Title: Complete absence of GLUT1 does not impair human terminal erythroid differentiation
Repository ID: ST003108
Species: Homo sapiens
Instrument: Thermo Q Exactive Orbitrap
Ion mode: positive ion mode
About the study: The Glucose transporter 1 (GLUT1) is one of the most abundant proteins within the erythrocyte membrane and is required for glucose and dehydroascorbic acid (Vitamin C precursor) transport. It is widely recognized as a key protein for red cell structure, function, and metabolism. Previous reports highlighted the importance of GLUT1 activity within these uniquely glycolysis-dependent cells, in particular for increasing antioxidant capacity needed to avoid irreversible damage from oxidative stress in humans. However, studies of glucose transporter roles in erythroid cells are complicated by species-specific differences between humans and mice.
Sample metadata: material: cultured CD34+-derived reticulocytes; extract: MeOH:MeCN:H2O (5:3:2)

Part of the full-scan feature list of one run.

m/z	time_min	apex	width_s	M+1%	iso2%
179.093	0.05	6.7e4	13	-	-
115.087	0.05	8.3e3	5	-	-
100.040	0.06	1.6e5	12	-	-
100.064	0.06	7.2e4	12	-	-
84.056	0.06	5.4e4	13	-	-
85.040	0.06	4.7e4	11	-	-
72.069	0.06	4.4e4	12	-	-
117.066	0.06	3.1e4	13	-	-
118.050	0.06	2.4e4	11	-	-
137.082	0.06	1.6e4	16	-	-
119.082	0.06	1.0e4	13	-	-
209.154	0.06	7.7e3	4	-	-
185.117	0.06	6.8e3	4	-	-
101.012	0.07	8.3e3	3	-	-
86.080	0.07	7.7e3	4	-	-
128.118	0.07	8.4e3	3	-	-
154.097	0.07	8.0e3	5	-	-
106.050	0.07	7.5e3	3	-	-
107.050	0.07	7.4e3	4	-	-
103.039	0.08	7.5e3	4	-	-
97.010	0.10	1.5e4	3	-	-
246.862	0.11	6.8e3	4	-	-
97.077	0.13	1.2e4	24	-	-
97.010	0.13	1.2e4	6	-	-
79.055	0.13	9.2e3	3	-	-
596.136	0.13	8.9e3	6	-	-
186.185	0.13	7.1e3	4	-	-
760.221	0.14	8.8e3	5	-	-
173.117	0.14	8.4e3	20	-	-
630.192	0.14	7.6e3	5	-	-
128.963	0.15	7.8e3	4	-	-
102.034	0.16	1.1e4	10	-	-
146.081	0.16	7.9e3	4	-	-
97.992	0.16	7.7e3	7	-	-
166.943	0.16	6.8e3	4	-	-
172.170	0.17	9.9e3	7	-	-
165.091	0.17	9.1e3	3	-	-
156.982	0.17	8.6e3	10	-	-
137.060	0.17	8.1e3	11	-	-
128.118	0.18	8.0e3	5	-	-
112.051	0.18	7.6e3	5	-	-
556.173	0.18	7.3e3	5	-	-
126.103	0.19	2.6e4	21	-	-
90.009	0.19	2.0e4	4	-	-
111.010	0.19	8.6e3	3	-	-
304.891	0.19	8.2e3	7	-	-
91.028	0.19	7.8e3	6	-	-
147.076	0.20	1.1e4	10	-	-
207.032	0.20	9.4e3	9	-	-
111.117	0.20	9.1e3	12	-	-
120.056	0.20	8.9e3	5	-	-
79.997	0.20	8.4e3	7	-	-
81.046	0.20	8.0e3	5	-	-
81.015	0.20	7.0e3	6	-	-
164.001	0.20	6.8e3	3	-	-
115.087	0.21	9.6e3	10	-	-
122.060	0.21	8.9e3	8	-	-
186.185	0.21	7.7e3	9	-	-
151.950	0.21	7.0e3	8	-	-
187.134	0.22	1.0e4	15	-	-
70.515	0.22	8.4e3	7	-	-
90.009	0.23	1.7e4	4	-	-
123.964	0.23	8.9e3	5	-	-
162.076	0.23	8.1e3	9	-	-
79.055	0.25	8.4e3	6	-	-
131.968	0.26	8.0e3	16	-	-
149.953	0.26	1.1e4	18	-	-
121.029	0.27	9.4e3	4	-	-
173.985	0.27	7.7e3	7	-	-
107.050	0.27	7.6e3	9	-	-
304.892	0.28	8.3e3	4	-	-
480.157	0.28	7.6e3	4	-	-
195.138	0.28	7.6e3	16	-	-
77.002	0.29	1.2e4	19	-	-
115.964	0.30	1.3e5	17	-	-
90.009	0.30	1.8e4	3	-	-
341.003	0.30	9.9e3	5	-	-
166.943	0.30	7.8e3	9	-	-
165.091	0.30	7.6e3	6	-	-
172.169	0.30	7.1e3	5	-	-
142.991	0.30	6.7e3	4	-	-
162.967	0.32	7.7e3	3	-	-
112.040	0.32	7.2e3	6	-	-
91.028	0.33	9.0e3	6	-	-
97.010	0.35	1.3e4	11	-	-
82.946	0.35	9.9e3	26	-	-
743.194	0.35	9.1e3	13	-	-
164.930	0.35	8.1e3	10	-	-
91.055	0.36	8.1e3	5	-	-
129.055	0.36	7.6e3	10	-	-
123.964	0.37	7.7e3	6	-	-
119.086	0.38	9.3e3	5	-	-
121.029	0.38	8.0e3	11	-	-
556.173	0.38	7.9e3	3	-	-
207.032	0.38	7.6e3	3	-	-
128.963	0.38	7.6e3	5	-	-
86.506	0.39	1.1e4	7	-	-
141.066	0.39	7.5e3	3	-	-
172.170	0.40	8.0e3	3	-	-
304.892	0.40	7.9e3	8	-	-
